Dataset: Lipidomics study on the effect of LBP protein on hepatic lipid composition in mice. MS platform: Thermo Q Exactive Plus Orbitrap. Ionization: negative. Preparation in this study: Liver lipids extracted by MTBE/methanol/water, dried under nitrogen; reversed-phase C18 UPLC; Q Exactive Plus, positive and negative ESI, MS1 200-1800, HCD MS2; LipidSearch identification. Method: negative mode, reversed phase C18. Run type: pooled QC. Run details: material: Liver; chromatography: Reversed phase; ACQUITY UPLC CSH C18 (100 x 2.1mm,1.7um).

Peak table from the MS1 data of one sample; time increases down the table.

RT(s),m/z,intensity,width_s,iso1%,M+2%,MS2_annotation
555,742.535,3.2e6,6,48,-,
555,200.890,2.8e6,6,-,-,
555,200.645,2.6e6,6,17,-,
555,836.539,2.1e6,12,60,-,
555,200.896,1.3e6,8,-,-,
555,1568.082,1.2e6,7,120,-,
557,870.542,3.3e6,11,49,15,
557,794.530,1.1e6,6,44,-,
559,864.572,4.5e6,7,61,14,PC 39:6; C47H82NO8P [M+HCOO]-
559,1586.127,2.1e6,5,94,53,
559,878.586,1.9e6,6,55,27,PC 40:6; C48H84NO8P [M+HCOO]-
559,814.533,1.8e6,6,48,-,PE 42:8; C47H78NO8P [M-H]-
559,797.529,1.6e6,5,44,-,PG 38:4; C44H79O10P [M-H]-
560,828.571,9.4e7,7,50,14,
560,744.559,2.6e6,5,45,-,C41H78NO10-
560,749.577,2.6e6,5,35,-,SM 34:0;O2; C39H81N2O6P [M+HCOO]-
560,896.558,2.0e6,5,53,-,
560,207.143,1.1e6,7,-,-,
561,688.488,5.1e6,5,41,10,
561,1175.769,1.5e6,7,72,-,C73H107O12-
561,1496.059,1.1e6,7,100,-,
563,1522.076,2.6e6,5,86,42,
564,738.503,3.2e8,7,46,12,
564,1478.014,7.0e6,5,91,40,C82H147N2O16P2-
564,806.491,4.4e6,8,44,17,C42H74NNaO10P-
565,786.524,4.4e6,8,41,-,PS 36:2; C42H78NO10P [M-H]-
565,1504.029,2.4e6,7,96,43,
567,899.560,1.6e6,5,-,-,PI 39:4; C48H85O13P [M-H]-
568,832.506,4.3e6,7,53,-,C44H76NNaO10P-
568,1530.045,3.8e6,7,95,49,
568,840.572,3.4e6,6,50,-,
569,764.519,2.3e8,7,48,13,
569,773.529,9.9e6,7,48,15,PG 36:2; C42H79O10P [M-H]-
569,911.561,5.5e6,6,57,18,PI 40:5; C49H85O13P [M-H]-
571,887.560,9.6e7,5,53,15,
571,852.571,2.2e7,8,54,-,PC 38:5; C46H82NO8P [M+HCOO]-
571,790.533,2.8e6,6,48,-,
571,1548.090,1.9e6,7,94,55,
571,221.890,1.1e6,5,-,-,
573,828.571,1.4e8,7,51,15,
573,896.558,2.9e6,8,54,13,
573,1612.143,1.9e6,5,109,53,
573,207.143,1.6e6,7,13,-,
573,810.562,1.4e6,7,48,-,
575,790.559,6.6e6,7,47,14,
575,1498.076,2.2e6,6,112,55,
576,714.504,1.6e8,7,44,11,
576,746.509,2.2e7,7,49,13,
576,782.491,3.5e6,7,40,14,
576,1430.015,1.8e6,5,92,43,C78H147N2O16P2-
578,899.560,1.1e7,7,52,15,PI 39:4; C48H85O13P [M-H]-
579,854.587,2.2e7,8,55,16,PC 38:4; C46H84NO8P [M+HCOO]-
579,840.571,1.2e7,7,54,17,
579,776.519,1.2e7,5,48,14,PE 39:6; C44H76NO8P [M-H]-
579,922.573,1.1e6,7,48,-,C48H86NNaO12P-
581,740.519,1.3e8,8,46,12,
581,772.524,6.2e6,6,-,-,C45H76NO7P [M-H]-
581,812.540,5.8e6,9,48,13,
581,836.539,2.9e6,9,55,18,PS 40:5; C46H80NO10P [M-H]-
581,1482.045,1.6e6,5,107,41,C82H151N2O16P2-
583,808.507,5.6e6,7,48,-,C42H76NNaO10P-
584,568.491,3.4e6,5,37,6,C34H66NO5-
584,558.462,1.0e6,7,-,-,
585,812.577,5.4e6,7,46,13,C44H82NO7P [M+HCOO]-
585,559.469,1.2e6,12,-,-,
587,748.524,3.7e6,7,49,12,C43H76NO7P [M-H]-
588,832.506,3.6e6,7,54,-,C44H76NNaO10P-
588,752.520,3.1e6,7,43,-,PE 37:4; C42H76NO8P [M-H]-
590,764.519,4.3e7,9,48,-,
590,913.576,1.0e7,7,56,16,PI 40:4; C49H87O13P [M-H]-
590,838.592,5.1e6,7,53,12,C46H84NO7P [M+HCOO]-
590,884.560,1.3e6,5,-,-,
591,816.572,1.5e7,7,51,15,PC 35:2; C43H82NO8P [M+HCOO]-
592,887.560,2.0e7,8,53,16,PI 38:3; C47H85O13P [M-H]-
594,878.586,1.6e8,7,56,17,C48H84NO8P [M+HCOO]-
594,946.574,3.9e6,9,57,19,C50H86NNaO12P-
594,1712.175,2.4e6,5,97,64,
594,219.647,1.9e6,7,16,-,
595,904.602,3.5e6,7,48,16,
596,790.535,7.3e6,7,49,-,
598,722.509,6.0e7,5,46,12,C41H73NO7P-
598,790.496,2.4e6,7,44,14,
598,842.587,1.5e6,12,-,-,PC 37:3; C45H84NO8P [M+HCOO]-
599,752.519,2.8e7,7,48,12,PE 37:4; C42H76NO8P [M-H]-
599,766.535,2.2e7,7,46,13,
599,820.507,1.8e6,7,41,-,C43H76NNaO10P-
599,834.523,1.8e6,7,47,-,
599,788.577,1.3e6,7,48,-,
600,748.524,1.7e7,9,48,12,C43H75NO7P-
600,816.512,1.3e6,5,49,11,C44H76NNaO9P-
602,838.555,3.9e6,8,50,16,
602,1025.248,1.5e6,7,95,101,
603,846.543,5.6e6,7,48,14,
604,778.556,1.1e8,7,45,12,
604,1512.112,2.0e6,5,94,43,
604,774.540,1.5e6,8,46,16,
606,1538.127,1.7e6,7,101,47,
607,775.593,1.1e7,5,47,12,SM 36:1;O2; C41H83N2O6P [M+HCOO]-
607,863.560,3.7e6,7,55,16,PI 36:1; C45H85O13P [M-H]-
608,872.558,5.4e6,8,47,14,
608,724.525,2.5e6,7,46,-,C41H76NO7P [M-H]-
608,842.587,1.9e6,7,62,23,PC 37:3; C45H84NO8P [M+HCOO]-
610,1564.144,9.6e6,7,97,47,
610,744.551,2.0e6,7,55,-,
610,805.503,1.1e6,5,-,-,
611,804.571,3.9e8,7,49,14,
611,201.143,4.4e6,7,15,-,
611,913.576,4.0e6,7,56,17,PI 40:4; C49H87O13P [M-H]-
611,728.520,3.7e6,7,48,-,PE 35:2; C40H76NO8P [M-H]-
611,201.393,2.1e6,7,-,-,
611,698.509,2.0e6,5,43,-,C39H74NO7P [M-H]-
611,201.149,1.9e6,7,14,-,
612,1614.159,5.3e6,5,101,53,
614,1550.108,2.0e6,7,110,57,
614,213.653,1.5e6,7,-,-,
615,854.586,2.8e8,7,53,15,PC 38:4; C46H84NO8P [M+HCOO]-
615,790.535,2.0e8,7,50,14,
615,880.602,8.5e6,7,48,15,PC 40:5; C48H86NO8P [M+HCOO]-
615,816.550,4.5e6,7,48,17,PE 42:7; C47H80NO8P [M-H]-
615,1600.123,4.3e6,6,93,71,
615,1664.174,3.8e6,7,103,62,
615,213.647,3.2e6,7,13,-,
615,213.897,1.7e6,7,-,-,
615,794.564,1.3e6,8,57,-,
615,1582.074,1.2e6,6,75,-,
619,788.541,4.3e6,10,55,-,
619,922.574,2.8e6,11,55,20,C48H86NNaO12P-
619,775.545,2.6e6,7,39,13,PG 36:1; C42H81O10P [M-H]-
619,858.522,1.6e6,11,57,24,
621,664.413,3.0e6,4,-,-,
621,838.555,1.2e6,11,55,-,
622,582.507,7.0e7,5,39,8,C35H68NO5-
622,572.478,6.6e6,5,35,31,
622,650.495,1.3e6,5,39,-,
622,536.501,1.3e6,5,33,-,
622,736.525,1.1e6,7,46,-,
623,748.524,3.4e6,7,40,-,C43H76NO7P [M-H]-
625,898.574,5.6e6,12,52,14,C46H86NNaO12P-
626,830.586,3.8e8,7,50,15,PC 36:2; C44H84NO8P [M+HCOO]-
626,1616.174,9.6e6,7,101,51,
626,207.647,4.3e6,7,15,-,
626,207.897,2.2e6,7,-,-,
626,690.505,2.0e6,5,43,8,PE 32:0; C37H74NO8P [M-H]-
626,207.653,1.9e6,7,13,-,
626,770.565,1.6e6,7,53,-,
626,858.610,1.2e6,9,29,-,
630,892.601,2.3e6,5,48,-,PC 41:6; C49H86NO8P [M+HCOO]-
630,724.525,1.5e6,7,42,-,
631,716.520,5.0e7,7,44,11,
631,784.506,1.9e6,5,-,-,
631,889.575,1.8e6,7,50,-,PI 38:2; C47H87O13P [M-H]-
631,1552.122,1.3e6,8,101,-,
633,1484.063,1.4e6,5,105,51,
634,766.601,1.9e6,9,-,-,
637,766.534,6.9e8,8,48,13,
637,1534.076,2.1e7,6,95,50,
637,792.550,1.6e7,6,52,14,PE 40:5; C45H80NO8P [M-H]-
637,1560.089,1.2e6,6,82,41,
639,834.522,6.6e6,13,46,-,
639,868.603,1.3e6,7,48,-,PC 39:4; C47H86NO8P [M+HCOO]-
640,915.592,1.1e6,7,59,-,PI 40:3; C49H89O13P [M-H]-
642,880.602,1.2e7,7,54,21,
642,1480.881,2.1e6,7,90,49,
643,856.602,1.1e8,7,53,15,PC 38:3; C46H86NO8P [M+HCOO]-
643,924.590,4.6e6,7,58,19,C48H88NNaO12P-
643,1668.206,1.4e6,5,109,-,
643,214.150,1.2e6,7,-,-,
645,789.609,1.2e6,5,54,-,SM 37:1;O2; C42H85N2O6P [M+HCOO]-
646,818.588,5.9e6,8,49,18,
646,1454.865,5.4e6,7,83,38,
646,1554.138,1.7e6,5,102,52,
647,742.535,1.9e8,7,47,12,
647,774.540,1.7e7,7,50,-,
647,1486.076,3.2e6,7,95,44,
649,750.540,1.3e7,7,47,12,
649,810.523,6.3e6,9,49,14,
650,868.602,6.0e6,8,53,16,PC 39:4; C47H86NO8P [M+HCOO]-
650,804.547,4.0e6,5,56,17,
650,584.523,3.5e6,7,38,8,
650,764.577,3.4e6,8,44,-,
653,790.592,6.5e6,7,45,14,
655,265.146,1.8e6,12,12,-,
655,1099.266,1.5e6,7,100,103,
657,804.572,1.4e6,23,48,-,
657,628.549,1.1e6,7,48,-,C37H74NO6-
658,780.551,1.5e7,7,50,15,
658,776.555,5.5e6,12,48,-,
658,840.608,2.5e6,7,52,16,C46H86NO7P [M+HCOO]-
658,848.538,2.1e6,6,54,-,
659,752.555,2.9e6,7,48,13,
659,596.523,1.6e6,7,37,-,
661,792.550,2.6e7,7,50,15,
661,860.538,2.7e6,7,55,15,C46H80NNaO10P-
661,912.590,1.4e6,7,50,15,C47H88NNaO12P-
662,844.603,1.1e7,7,51,15,PC 37:2; C45H86NO8P [M+HCOO]-
662,778.566,1.3e6,15,47,-,C45H81NO7P-
664,882.618,6.5e6,8,53,18,
664,906.618,5.3e6,7,55,20,PC 42:6; C50H88NO8P [M+HCOO]-
665,768.550,6.0e7,7,48,13,
665,836.537,6.2e6,7,50,14,
